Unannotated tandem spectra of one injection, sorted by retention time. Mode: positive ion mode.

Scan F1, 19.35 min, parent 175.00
m/z, INTENSITY
51.0233, 0.28
53.0389, 0.27
55.0546, 0.48
57.0702, 0.19
62.9293, 0.68
62.9819, 0.16
63.0231, 0.47
64.9274, 0.29
65.0387, 0.85
67.0544, 0.25
69.0700, 0.18
72.0445, 0.32
79.0591, 0.32
81.0773, 0.33
83.0931, 0.64
91.0594, 0.39
93.0742, 0.23
95.0535, 0.40
95.0899, 0.23
100.1155, 0.22
105.0460, 0.22
105.0711, 0.24
107.0868, 0.22
109.0649, 0.19
111.0441, 0.19
115.0543, 0.18
119.0492, 0.21
121.0285, 0.55
121.0396, 0.34
123.0805, 0.22
133.0285, 0.25
135.0441, 0.41
138.9928, 0.89
140.9910, 0.37
149.0234, 1.00
163.0390, 0.69

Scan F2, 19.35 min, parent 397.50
m/z, INTENSITY
55.0546, 0.22
57.0702, 0.46
59.0606, 0.64
67.0544, 0.14
69.0700, 0.26
71.0856, 0.33
73.0285, 0.18
73.0648, 0.10
79.0591, 0.17
81.0773, 0.16
83.0931, 0.10
85.1080, 0.20
87.0501, 0.15
89.0658, 1.00
91.0595, 0.14
95.0899, 0.14
96.0852, 0.19
97.1046, 0.10
98.9876, 0.26
109.1013, 0.10
114.0914, 0.36
117.0911, 0.10
124.0807, 0.09
128.9536, 0.09
133.0860, 0.88
149.0235, 0.17
155.0991, 0.13
177.1123, 0.49
199.1252, 0.13
221.1385, 0.16
283.1752, 0.11
284.2949, 0.68
285.2982, 0.14
322.2490, 0.16
340.2593, 0.11
363.2682, 0.12

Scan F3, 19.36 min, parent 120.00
m/z, INTENSITY
50.0155, 0.09
51.0233, 0.08
53.0026, 0.11
53.0390, 0.15
55.0182, 0.08
55.0546, 0.32
56.0498, 0.10
58.0290, 0.40
58.0654, 0.36
59.0494, 1.00
59.0732, 0.22
60.0447, 0.11
62.9293, 0.12
62.9820, 0.12
65.0388, 0.34
67.0544, 0.23
69.0336, 0.18
69.0700, 0.20
70.0652, 0.10
71.0492, 0.09
78.9992, 0.16
79.0591, 0.23
81.0773, 0.14
82.0726, 0.06
91.0595, 0.24
93.0742, 0.07
95.0535, 0.15
96.0488, 0.07
98.9876, 0.38
100.0792, 0.87
105.0460, 0.11
105.0712, 0.09
107.0504, 0.06
112.0394, 0.07
114.0915, 0.07
118.0863, 0.20

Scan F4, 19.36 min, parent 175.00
m/z, INTENSITY
51.0233, 0.27
53.0389, 0.26
55.0546, 0.47
57.0702, 0.18
62.9292, 0.42
63.0231, 0.44
64.9274, 0.22
65.0387, 0.84
67.0544, 0.26
69.0700, 0.19
72.0445, 0.32
79.0591, 0.33
81.0773, 0.33
83.0931, 0.56
91.0594, 0.40
93.0742, 0.23
95.0535, 0.36
95.0899, 0.24
100.1155, 0.23
105.0348, 0.16
105.0460, 0.24
105.0712, 0.21
107.0868, 0.23
109.0649, 0.18
111.0441, 0.16
115.0543, 0.17
119.0492, 0.23
121.0285, 0.56
121.0396, 0.32
123.0805, 0.23
133.0284, 0.26
135.0441, 0.38
138.9928, 0.47
140.9909, 0.22
149.0234, 1.00
163.0390, 0.67

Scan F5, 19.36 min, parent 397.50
m/z, INTENSITY
55.0546, 0.19
57.0702, 0.43
59.0607, 0.52
67.0544, 0.12
69.0700, 0.22
71.0856, 0.29
73.0285, 0.19
73.0649, 0.11
79.0591, 0.14
81.0773, 0.13
83.0931, 0.09
85.1080, 0.18
87.0501, 0.14
89.0658, 1.00
91.0595, 0.11
95.0899, 0.11
96.0852, 0.15
97.1045, 0.09
98.9876, 0.16
109.1013, 0.08
114.0914, 0.29
117.0911, 0.11
124.0807, 0.09
128.9536, 0.09
133.0860, 0.83
149.0235, 0.13
155.0991, 0.16
177.1123, 0.49
199.1252, 0.14
221.1385, 0.17
283.1753, 0.08
284.2949, 0.60
285.2982, 0.12
322.2488, 0.12
340.2595, 0.09
363.2683, 0.09

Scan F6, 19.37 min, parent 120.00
m/z, INTENSITY
50.0155, 0.08
51.0233, 0.10
53.0025, 0.13
53.0389, 0.16
55.0182, 0.08
55.0546, 0.37
56.0498, 0.13
58.0290, 0.43
58.0654, 0.36
59.0494, 1.00
59.0732, 0.25
60.0446, 0.10
62.9292, 0.19
62.9819, 0.12
64.9274, 0.08
65.0387, 0.33
67.0544, 0.23
69.0336, 0.19
69.0700, 0.22
70.0652, 0.11
71.0492, 0.08
78.9992, 0.16
79.0590, 0.23
81.0772, 0.16
82.0726, 0.06
91.0594, 0.24
93.0742, 0.07
95.0535, 0.16
96.0487, 0.09
98.9876, 0.38
100.0791, 0.87
105.0460, 0.11
105.0711, 0.09
112.0393, 0.08
114.0914, 0.07
118.0863, 0.19

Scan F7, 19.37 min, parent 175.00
m/z, INTENSITY
51.0233, 0.27
53.0389, 0.28
55.0546, 0.49
57.0702, 0.18
62.9293, 0.49
63.0231, 0.44
64.9274, 0.23
65.0387, 0.88
67.0544, 0.25
69.0700, 0.18
72.0444, 0.30
79.0590, 0.34
81.0773, 0.35
83.0931, 0.57
91.0594, 0.43
93.0742, 0.24
95.0535, 0.35
95.0899, 0.24
100.1155, 0.23
105.0348, 0.17
105.0460, 0.22
105.0712, 0.23
107.0868, 0.24
109.0649, 0.20
111.0441, 0.18
115.0543, 0.18
119.0493, 0.22
121.0285, 0.57
121.0396, 0.32
123.0805, 0.21
133.0284, 0.27
135.0441, 0.43
138.9928, 0.80
140.9910, 0.36
149.0234, 1.00
163.0390, 0.66

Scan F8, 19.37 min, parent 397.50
m/z, INTENSITY
55.0546, 0.19
57.0702, 0.43
58.0416, 0.09
59.0606, 0.48
67.0544, 0.11
69.0700, 0.20
71.0856, 0.30
73.0284, 0.17
73.0648, 0.11
79.0590, 0.14
81.0773, 0.13
83.0930, 0.09
85.1079, 0.19
87.0500, 0.15
89.0658, 1.00
91.0594, 0.10
95.0898, 0.10
96.0851, 0.13
97.1045, 0.10
98.9876, 0.14
102.0699, 0.08
114.0914, 0.28
117.0910, 0.10
124.0806, 0.08
128.9535, 0.07
133.0859, 0.88
149.0234, 0.11
155.0990, 0.16
177.1122, 0.53
199.1252, 0.12
221.1384, 0.20
283.1751, 0.08
284.2947, 0.51
285.2980, 0.12
322.2488, 0.11
340.2595, 0.08

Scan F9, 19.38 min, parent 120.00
m/z, INTENSITY
50.0155, 0.09
51.0233, 0.08
53.0026, 0.13
53.0389, 0.15
55.0182, 0.09
55.0546, 0.36
56.0498, 0.10
58.0290, 0.41
58.0654, 0.36
59.0494, 1.00
59.0732, 0.24
60.0447, 0.10
62.9293, 0.18
62.9819, 0.13
64.9274, 0.08
65.0387, 0.35
67.0544, 0.23
69.0336, 0.18
69.0700, 0.25
70.0652, 0.10
71.0492, 0.09
78.9992, 0.15
79.0591, 0.25
81.0773, 0.14
91.0594, 0.27
93.0742, 0.07
95.0535, 0.16
96.0488, 0.09
98.9876, 0.39
100.0791, 0.88
105.0460, 0.10
105.0712, 0.09
107.0504, 0.06
112.0394, 0.08
114.0914, 0.07
118.0863, 0.19

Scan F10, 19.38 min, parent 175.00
m/z, INTENSITY
50.0155, 0.15
51.0233, 0.27
53.0390, 0.27
55.0546, 0.48
57.0702, 0.18
62.9293, 0.54
63.0231, 0.47
64.9274, 0.27
65.0387, 0.86
67.0544, 0.25
69.0700, 0.17
72.0445, 0.34
79.0591, 0.33
81.0773, 0.38
83.0931, 0.57
91.0594, 0.42
93.0742, 0.24
95.0535, 0.35
95.0899, 0.23
100.1155, 0.20
105.0460, 0.23
105.0712, 0.22
107.0868, 0.21
109.0649, 0.22
111.0441, 0.18
115.0543, 0.15
119.0493, 0.22
121.0285, 0.54
121.0396, 0.32
123.0805, 0.22
133.0285, 0.27
135.0441, 0.43
138.9928, 0.71
140.9910, 0.32
149.0234, 1.00
163.0390, 0.70

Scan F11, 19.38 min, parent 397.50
m/z, INTENSITY
55.0546, 0.20
57.0702, 0.43
59.0607, 0.42
67.0544, 0.12
69.0700, 0.20
71.0856, 0.30
73.0285, 0.19
73.0649, 0.11
79.0591, 0.14
81.0773, 0.13
83.0931, 0.08
85.1080, 0.18
87.0501, 0.14
89.0658, 1.00
91.0595, 0.10
95.0899, 0.10
96.0852, 0.13
97.1046, 0.09
98.9876, 0.11
102.0700, 0.08
109.1013, 0.07
114.0915, 0.28
117.0911, 0.10
124.0808, 0.10
133.0860, 0.86
149.0235, 0.13
155.0991, 0.17
177.1123, 0.52
199.1253, 0.13
221.1386, 0.19
239.1491, 0.07
283.1752, 0.07
284.2949, 0.50
285.2982, 0.10
322.2489, 0.11
340.2598, 0.07

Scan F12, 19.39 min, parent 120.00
m/z, INTENSITY
50.0155, 0.08
51.0233, 0.08
53.0025, 0.13
53.0389, 0.14
55.0182, 0.08
55.0546, 0.35
56.0498, 0.09
58.0290, 0.37
58.0654, 0.33
59.0494, 1.00
59.0732, 0.23
60.0447, 0.09
62.9293, 0.16
62.9819, 0.11
64.9274, 0.07
65.0387, 0.32
67.0544, 0.21
69.0336, 0.17
69.0700, 0.22
70.0652, 0.10
71.0492, 0.08
78.9992, 0.14
79.0591, 0.22
81.0773, 0.13
91.0594, 0.24
93.0742, 0.07
95.0535, 0.13
95.0899, 0.05
96.0488, 0.08
98.9876, 0.31
100.0791, 0.73
105.0460, 0.10
105.0712, 0.08
112.0394, 0.06
114.0915, 0.07
118.0863, 0.17

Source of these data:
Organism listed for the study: Air samples (PM2.5)
MS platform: Q Exactive HF-X
This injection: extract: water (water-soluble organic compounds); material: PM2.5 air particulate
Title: MCOH LC-Orbitrap HRMS ESI+ WSOC Dataset
MassIVE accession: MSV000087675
